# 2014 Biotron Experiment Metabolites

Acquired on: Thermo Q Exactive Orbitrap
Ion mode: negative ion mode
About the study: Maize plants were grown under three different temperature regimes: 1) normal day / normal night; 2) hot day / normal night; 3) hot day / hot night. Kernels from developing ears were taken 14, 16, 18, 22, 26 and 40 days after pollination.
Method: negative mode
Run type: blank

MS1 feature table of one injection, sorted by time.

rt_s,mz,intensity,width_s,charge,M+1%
63,343.905,2.3e4,8,-,-
63,156.895,3.5e4,154,-,-
63,102.933,3.5e4,2,-,-
63,159.010,3.2e4,15,-,-
63,105.019,1.0e5,12,-,-
63,196.885,2.8e4,16,-,-
64,376.900,1.9e4,10,-,-
64,161.894,2.2e4,23,-,-
64,112.982,1.8e4,9,-,-
65,220.923,2.6e4,18,-,-
65,164.895,1.7e4,4,-,-
65,102.933,3.3e4,2,-,-
65,78.958,2.6e4,25,-,-
66,98.906,2.0e4,5,-,-
67,186.986,4.5e4,13,-,-
68,218.923,2.1e4,11,-,-
68,147.927,2.0e4,18,-,-
68,474.833,1.7e4,9,-,-
68,166.908,7.6e4,341,-,-
69,118.998,1.3e5,6,-,-
69,149.009,3.1e4,8,-,-
71,100.933,1.7e5,8,-,-
71,102.933,3.1e4,6,-,-
71,118.998,1.4e5,8,-,-
71,142.947,1.8e4,9,-,-
72,112.982,1.8e4,6,-,-
72,318.869,1.6e4,5,-,-
72,230.766,1.9e4,2,-,-
72,126.031,1.6e4,2,-,-
73,123.009,2.9e4,37,-,-
73,102.933,2.8e4,1,-,-
74,169.945,1.7e4,4,-,-
74,102.933,3.5e4,8,-,-
74,228.906,2.4e4,12,-,-
74,256.937,1.7e4,6,-,-
75,181.072,2.0e4,1,-,-
75,190.904,2.0e4,5,-,-
75,170.944,1.7e4,4,-,-
75,266.882,1.7e4,2,-,-
75,176.817,1.7e4,4,-,-
